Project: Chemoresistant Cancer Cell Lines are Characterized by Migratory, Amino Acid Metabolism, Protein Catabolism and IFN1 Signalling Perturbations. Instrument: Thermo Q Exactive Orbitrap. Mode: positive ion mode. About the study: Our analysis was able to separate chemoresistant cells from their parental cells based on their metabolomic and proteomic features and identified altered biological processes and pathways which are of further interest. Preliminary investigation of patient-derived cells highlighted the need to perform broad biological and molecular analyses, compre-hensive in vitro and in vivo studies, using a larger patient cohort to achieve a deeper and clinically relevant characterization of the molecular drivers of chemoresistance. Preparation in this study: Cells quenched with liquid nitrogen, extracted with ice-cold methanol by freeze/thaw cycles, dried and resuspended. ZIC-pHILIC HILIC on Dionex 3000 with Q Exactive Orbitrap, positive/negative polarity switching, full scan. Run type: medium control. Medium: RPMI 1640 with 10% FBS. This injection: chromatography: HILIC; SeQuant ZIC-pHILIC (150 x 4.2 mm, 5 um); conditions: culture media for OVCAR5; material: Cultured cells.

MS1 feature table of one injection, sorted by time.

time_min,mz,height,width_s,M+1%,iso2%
13.54,286.140,8.8e5,14,-,-
13.54,114.091,6.0e5,13,-,-
13.56,290.076,1.4e6,15,-,-
13.56,236.073,1.2e6,46,-,-
13.56,425.044,7.8e5,8,-,-
13.57,204.087,2.8e6,21,-,-
13.57,85.028,2.4e6,23,-,-
13.57,423.048,9.4e5,14,-,-
13.57,1069.794,8.6e5,33,-,-
13.57,400.244,8.1e5,60,-,-
13.57,274.092,6.6e5,20,-,-
13.57,423.183,6.2e5,9,-,-
13.57,150.112,4.8e5,22,-,-
13.59,951.042,1.7e6,5,-,-
13.59,168.069,5.9e5,30,-,-
13.60,204.097,5.9e5,8,-,-
13.62,332.095,1.3e6,13,-,-
13.62,212.176,7.7e5,44,-,-
13.62,118.082,4.7e5,5,-,-
13.63,144.963,1.9e6,10,-,-
13.63,212.061,1.4e6,12,-,-
13.63,399.081,9.8e5,17,-,-
13.63,281.030,8.9e5,24,-,-
13.63,187.108,7.3e5,16,-,-
13.63,292.103,6.6e5,9,-,-
13.63,160.181,4.8e5,8,-,-
13.65,310.113,2.9e6,14,-,-
13.65,241.130,7.7e5,17,-,-
13.66,950.707,1.1e6,16,-,-
13.66,120.982,8.2e5,57,-,-
13.66,316.100,7.9e5,9,-,-
13.66,232.190,4.7e5,9,-,-
13.68,212.068,1.2e6,43,-,-
13.68,215.035,1.1e6,97,-,-
13.68,146.965,7.4e5,14,-,-
13.68,151.862,6.8e5,35,-,-
13.69,180.095,6.4e5,9,-,-
13.69,395.216,4.7e5,9,-,-
13.69,103.950,4.6e5,20,-,-
13.71,205.118,2.4e6,13,-,-
13.71,372.751,6.1e5,11,-,-
13.74,219.134,9.5e5,14,-,-
13.75,132.965,2.1e6,95,-,-
13.75,385.131,2.1e6,11,-,-
13.75,290.209,1.1e6,17,-,-
13.75,185.091,6.9e5,12,-,-
13.77,212.897,1.1e6,35,-,-
13.77,388.162,8.8e5,9,-,-
13.77,246.876,7.8e5,9,-,-
13.77,281.096,6.6e5,14,-,-
13.78,422.744,6.4e5,34,-,-
13.78,203.079,6.2e5,14,-,-
13.78,500.714,5.1e5,5,-,-
13.80,417.159,9.4e5,15,-,-
13.80,264.053,5.6e5,10,-,-
13.82,129.055,3.3e6,15,-,-
13.82,184.090,2.6e6,14,-,-
13.82,90.055,2.2e6,19,-,-
13.82,144.959,2.0e6,6,-,-
13.82,244.878,1.7e6,27,-,-
13.82,212.128,1.2e6,13,-,-
13.82,146.958,1.0e6,15,-,-
13.82,246.095,1.0e6,20,-,-
13.82,147.001,9.6e5,31,-,-
13.82,149.023,8.3e5,48,-,-
13.82,104.107,7.2e5,29,-,-
13.82,147.028,6.0e5,32,-,-
13.82,472.377,5.8e5,9,-,-
13.82,277.229,4.9e5,10,-,-
13.83,221.042,2.1e6,19,-,-
13.83,950.820,1.6e6,25,-,-
13.83,145.007,1.2e6,17,-,-
13.83,145.029,1.2e6,29,-,-
13.83,600.405,5.5e5,38,-,-
13.85,322.828,6.4e5,51,-,-
13.86,333.811,8.8e5,36,-,-
13.86,227.050,7.9e5,15,-,-
13.86,279.159,6.3e5,25,-,-
13.86,201.116,5.7e5,11,-,-
13.88,147.065,3.3e6,15,-,-
13.88,191.103,1.3e6,14,-,-
13.88,304.086,8.9e5,23,-,-
13.88,90.091,8.0e5,33,-,-
13.88,146.934,7.0e5,26,-,-
13.88,125.954,6.8e5,34,-,-
13.88,282.064,5.8e5,5,-,-
13.89,226.109,6.9e5,15,-,-
13.89,275.039,6.8e5,27,-,-
13.89,188.176,4.7e5,9,-,-
13.91,297.057,1.5e6,21,-,-
13.91,111.044,1.4e6,15,-,-
13.91,242.881,1.3e6,11,-,-
13.91,327.847,1.2e6,21,-,-
13.91,257.151,1.1e6,97,-,-
13.91,272.233,4.8e5,5,-,-
13.92,134.081,1.9e6,20,-,-
13.92,147.022,1.5e6,15,-,-
13.92,417.774,1.5e6,19,-,-
13.92,288.253,1.2e6,111,-,-
13.92,347.085,9.0e5,15,-,-
13.92,209.915,5.5e5,12,-,-
13.94,144.967,1.7e6,35,-,-
13.94,146.165,1.4e6,88,-,-
13.94,520.217,9.4e5,9,-,-
13.94,128.071,6.2e5,39,-,-
13.94,331.131,6.2e5,8,-,-
13.94,189.087,5.6e5,11,-,-
13.94,330.123,5.4e5,21,-,-
13.95,273.108,2.5e6,13,-,-
13.95,385.151,1.4e6,15,-,-
13.95,950.929,1.2e6,10,-,-
13.95,85.029,1.1e6,5,-,-
13.95,319.133,9.9e5,15,-,-
13.95,701.492,8.5e5,33,-,-
13.95,855.937,7.2e5,5,-,-
13.95,104.959,6.4e5,14,-,-
13.95,232.191,5.7e5,5,-,-
13.95,160.181,5.7e5,15,-,-
13.95,172.060,4.8e5,9,-,-
13.95,375.240,4.7e5,6,-,-
13.97,97.991,5.5e5,18,-,-
13.98,144.938,1.2e6,25,-,-
13.98,351.250,1.0e6,25,-,-
13.98,542.199,1.0e6,12,-,-
13.98,639.232,9.0e5,7,-,-
13.98,246.876,7.8e5,15,-,-
14.00,391.102,2.3e6,15,-,-
14.00,413.083,7.9e5,14,-,-
14.01,365.203,7.2e5,12,-,-
14.01,210.097,6.0e5,8,-,-
14.01,414.781,5.7e5,39,-,-
14.01,186.076,5.6e5,9,-,-
14.03,146.968,1.3e6,39,-,-
14.03,950.708,1.2e6,9,-,-
14.03,390.105,6.2e5,9,-,-
14.03,273.065,6.2e5,12,-,-
14.03,139.018,6.0e5,15,-,-
14.03,335.126,5.1e5,7,-,-
14.04,145.004,1.9e6,15,-,-
14.04,349.766,8.6e5,14,-,-
14.04,356.279,7.7e5,15,-,-
14.04,228.108,7.4e5,19,-,-
14.04,264.053,5.6e5,8,-,-
14.04,472.377,5.6e5,5,-,-
14.06,144.963,2.1e6,19,-,-
14.06,146.961,9.6e5,12,-,-
14.06,212.135,5.2e5,9,-,-
14.06,211.913,5.2e5,5,-,-
14.06,146.931,5.1e5,8,-,-
14.06,148.080,4.7e5,6,-,-
14.07,209.915,5.7e5,11,-,-
14.09,387.248,1.0e6,27,-,-
14.10,349.265,1.6e6,10,-,-
14.10,445.165,8.6e5,8,-,-
14.12,233.063,2.1e6,14,-,-
14.13,104.959,7.2e5,10,-,-
14.15,147.003,9.1e5,7,-,-
14.15,277.230,7.8e5,12,-,-
14.16,171.149,6.6e5,23,-,-
14.16,251.123,6.3e5,12,-,-
14.18,855.840,1.9e6,4,-,-
14.18,263.074,1.9e6,15,-,-
14.18,235.014,1.6e6,15,-,-
14.18,950.929,9.7e5,7,-,-
14.18,413.288,7.7e5,25,-,-
14.18,340.739,6.5e5,13,-,-
14.18,302.135,4.9e5,14,-,-
14.19,112.087,3.0e6,102,-,-
14.19,87.063,6.4e5,9,-,-
14.21,217.129,1.5e6,15,-,-
14.21,146.081,1.3e6,19,-,-
14.21,302.071,8.7e5,20,-,-
14.21,334.111,8.3e5,5,-,-
14.21,131.302,6.2e5,11,-,-
14.22,154.047,3.3e6,8,-,-
14.22,263.124,2.4e6,8,-,-
14.22,219.027,1.0e6,13,-,-
14.22,212.078,8.4e5,5,-,-
14.22,951.041,7.9e5,7,-,-
14.22,227.187,7.5e5,63,-,-
14.22,300.204,7.3e5,39,-,-
14.24,950.597,1.8e6,4,-,-
14.24,237.012,8.8e5,20,-,-
14.24,320.114,7.2e5,8,-,-
14.25,132.025,3.0e6,11,-,-
14.25,188.067,1.2e6,10,-,-
14.25,95.060,1.2e6,17,-,-
14.27,244.079,3.1e6,36,-,-
14.27,281.030,1.1e6,10,-,-
14.27,212.116,1.1e6,15,-,-
14.27,390.105,8.5e5,25,-,-
14.27,356.280,4.7e5,5,-,-
14.28,500.178,8.7e5,15,-,-
14.28,100.112,6.6e5,14,-,-
14.30,307.027,7.8e5,11,-,-
14.32,132.108,2.5e6,24,-,-
14.32,205.082,8.6e5,11,-,-
14.32,212.128,8.6e5,7,-,-
14.35,287.110,1.2e6,11,-,-
14.35,263.146,9.8e5,8,-,-
14.35,392.105,5.6e5,9,-,-
14.36,132.847,9.1e5,6,-,-
14.36,131.312,8.0e5,12,-,-
14.36,358.245,7.9e5,5,-,-
14.38,249.185,6.4e5,53,-,-
14.39,114.066,2.3e6,13,-,-
14.39,385.150,1.2e6,29,-,-
14.39,472.376,7.0e5,22,-,-
14.41,132.036,2.8e6,6,-,-
14.41,87.079,1.1e6,11,-,-
14.42,132.118,2.2e6,5,-,-
14.42,349.766,6.5e5,22,-,-
14.44,164.092,2.5e6,17,-,-
14.44,162.076,1.4e6,36,-,-
14.44,312.129,1.1e6,22,-,-
14.44,356.279,5.8e5,26,-,-
14.44,244.202,5.6e5,25,-,-
14.45,130.063,1.2e6,11,-,-
14.45,131.303,6.3e5,11,-,-
14.45,320.115,6.3e5,8,-,-
14.47,132.044,2.4e6,4,-,-
14.48,391.102,2.9e6,29,-,-
14.48,120.074,1.2e6,4,-,-
14.48,375.066,7.5e5,11,-,-
14.50,132.046,3.3e6,7,-,-
14.50,219.997,1.4e6,13,-,-
14.50,290.085,1.3e6,14,-,-
14.50,331.756,9.0e5,12,-,-
14.50,129.084,7.5e5,9,-,-
14.51,132.051,3.2e6,13,-,-
14.51,132.028,1.4e6,9,-,-
14.51,296.117,9.2e5,12,-,-
14.51,129.055,8.0e5,8,-,-
14.51,252.967,6.7e5,14,-,-
14.51,144.977,5.7e5,13,-,-
14.53,317.095,2.0e6,11,-,-
14.53,122.070,1.5e6,13,-,-
14.53,373.068,1.5e6,10,-,-
14.53,260.074,9.2e5,10,-,-
14.53,156.089,9.2e5,16,-,-
14.53,181.033,8.1e5,9,-,-
14.54,120.057,1.8e6,10,-,-
14.54,165.088,1.7e6,18,-,-
14.54,159.051,1.2e6,15,-,-
14.54,156.064,1.2e6,16,-,-
14.54,120.030,6.8e5,14,-,-
14.54,269.062,6.5e5,15,-,-
14.56,196.064,2.5e6,15,-,-
14.56,331.254,1.4e6,14,-,-
14.56,336.049,1.0e6,10,-,-
14.56,156.059,9.4e5,7,-,-
14.56,156.100,9.0e5,13,-,-
14.56,212.068,7.3e5,8,-,-
14.56,331.154,6.0e5,9,-,-
14.56,171.149,4.7e5,13,-,-
14.57,300.129,2.8e6,13,-,-
14.57,217.998,2.4e6,14,-,-
14.57,238.092,1.6e6,26,-,-
14.57,121.063,8.7e5,15,-,-
14.57,223.014,8.6e5,10,-,-
14.57,227.187,5.1e5,8,-,-
14.59,157.074,1.9e6,17,-,-
14.59,103.956,1.3e6,11,-,-
14.59,107.065,8.6e5,13,-,-
14.59,212.055,7.4e5,9,-,-
14.59,219.097,6.2e5,6,-,-
14.59,308.092,4.8e5,11,-,-
14.60,384.117,1.1e6,20,-,-
14.60,212.116,9.3e5,17,-,-
14.60,114.091,6.5e5,15,-,-
14.60,161.092,6.3e5,12,-,-
14.60,120.032,6.1e5,7,-,-
14.60,488.178,5.7e5,15,-,-
14.62,212.074,1.2e6,16,-,-
14.62,194.085,6.3e5,21,-,-
14.62,149.023,6.2e5,17,-,-
14.62,244.202,5.6e5,16,-,-
14.62,130.159,5.4e5,4,-,-
14.62,300.204,5.0e5,15,-,-
14.62,156.026,4.6e5,14,-,-
14.63,212.079,1.1e6,15,-,-
14.63,156.066,1.1e6,14,-,-
14.63,219.048,1.0e6,12,-,-
14.63,200.102,8.7e5,27,-,-
14.63,88.076,5.1e5,19,-,-
14.65,156.094,5.4e5,12,-,-
14.65,400.244,5.1e5,18,-,-
14.66,270.118,3.4e6,9,-,-
14.66,156.055,8.0e5,5,-,-
14.66,212.061,7.5e5,4,-,-
14.66,156.102,7.3e5,6,-,-
14.66,120.083,7.3e5,4,-,-
14.66,212.112,6.7e5,7,-,-
14.66,274.125,6.2e5,8,-,-
14.66,252.107,6.1e5,8,-,-
14.66,215.094,6.0e5,17,-,-
14.66,212.123,5.2e5,6,-,-
14.68,145.050,2.1e6,30,-,-
14.68,127.039,1.0e6,28,-,-
14.68,212.135,7.0e5,4,-,-
14.68,195.122,5.6e5,19,-,-
14.68,160.108,4.8e5,10,-,-
14.70,163.060,9.7e5,30,-,-
14.73,184.073,2.1e6,17,-,-
14.73,176.092,5.5e5,13,-,-
14.76,154.100,1.6e6,13,-,-
14.76,340.217,5.0e5,11,-,-
14.77,190.119,2.6e6,15,-,-
14.77,276.728,2.4e6,30,-,-
14.77,179.041,9.3e5,10,-,-
14.79,175.071,1.6e6,14,-,-
14.79,444.057,1.6e6,14,-,-
14.79,120.044,1.3e6,11,-,-
14.79,718.061,6.6e5,7,-,-
14.79,85.028,6.6e5,27,-,-
14.79,450.048,5.2e5,6,-,-
14.79,285.047,5.1e5,8,-,-
14.80,721.055,1.9e6,15,-,-
14.80,378.160,9.7e5,16,-,-
14.80,177.044,9.5e5,18,-,-
14.80,554.057,9.1e5,6,-,-
14.80,710.070,8.8e5,7,-,-
14.80,1194.085,6.3e5,5,-,-
14.82,276.119,1.2e6,17,-,-
14.82,552.061,8.3e5,9,-,-
14.82,495.063,6.9e5,5,-,-
14.82,287.044,4.8e5,5,-,-
14.83,716.064,1.6e6,14,-,-
14.83,503.052,9.3e5,13,-,-
14.83,375.066,8.6e5,5,-,-
14.83,391.053,7.1e5,6,-,-
14.85,448.051,1.1e6,12,-,-
14.85,442.060,7.9e5,8,-,-
14.86,217.999,1.2e6,17,-,-
14.86,340.047,1.2e6,13,-,-
14.86,393.051,9.1e5,8,-,-
14.86,413.166,7.3e5,8,-,-
14.86,283.049,6.3e5,8,-,-
14.88,261.023,2.4e6,20,-,-
14.88,373.068,1.7e6,8,-,-
14.89,130.013,2.6e6,9,-,-
14.91,151.047,1.7e6,19,-,-
14.92,191.066,1.2e6,8,-,-
14.92,605.063,9.5e5,13,-,-
14.94,102.074,1.2e6,20,-,-
14.94,220.191,1.0e6,12,-,-
14.94,363.060,8.4e5,5,-,-
14.94,104.107,7.5e5,13,-,-
14.95,85.052,1.2e6,19,-,-
14.95,364.068,8.9e5,8,-,-
14.98,136.064,3.0e6,17,-,-
14.98,85.048,2.4e6,14,-,-
14.98,212.085,1.4e6,12,-,-
14.98,112.039,1.1e6,18,-,-
15.00,208.998,1.2e6,12,-,-
15.01,85.028,1.2e6,9,-,-
15.01,92.058,9.5e5,14,-,-
15.03,252.023,1.7e6,18,-,-
15.03,212.106,1.3e6,7,-,-
15.06,154.074,3.0e6,17,-,-
15.06,146.179,2.5e6,13,-,-
15.06,150.084,1.6e6,12,-,-
15.06,170.062,1.3e6,18,-,-
15.06,337.110,8.1e5,8,-,-
15.07,191.040,1.1e6,8,-,-
15.09,130.090,2.8e6,9,-,-
15.10,331.254,1.1e6,25,-,-
15.12,475.326,1.2e6,8,-,-
15.12,277.230,8.6e5,18,-,-
15.13,171.113,1.4e6,19,-,-
15.13,373.068,1.0e6,8,-,-
15.13,133.065,7.5e5,5,-,-
15.15,130.031,2.0e6,5,-,-
15.15,203.114,1.2e6,6,-,-
15.15,356.279,8.2e5,14,-,-
15.16,193.142,1.1e6,8,-,-
15.16,184.073,5.0e5,6,-,-
15.18,162.076,1.5e6,9,-,-
15.18,876.068,1.1e6,5,-,-
15.18,199.101,1.1e6,10,-,-
15.18,349.265,8.7e5,8,-,-
15.18,723.051,7.2e5,5,-,-
15.18,288.253,4.8e5,13,-,-
15.20,244.202,1.6e6,9,-,-
15.21,145.050,1.0e6,9,-,-
15.21,106.086,8.7e5,20,-,-
15.21,399.328,8.6e5,14,-,-
15.21,141.114,7.0e5,16,-,-
15.21,130.070,6.6e5,5,-,-
15.24,199.128,1.1e6,9,-,-
15.24,343.306,6.9e5,9,-,-
15.24,127.039,5.7e5,8,-,-
15.24,213.178,5.2e5,10,-,-
15.26,149.023,4.7e5,11,-,-
15.27,128.071,7.8e5,20,-,-
15.27,178.123,5.9e5,9,-,-
15.29,156.027,2.4e6,10,-,-
15.29,134.027,5.1e5,7,-,-
15.30,157.080,2.1e6,17,-,-
15.30,178.009,1.2e6,8,-,-
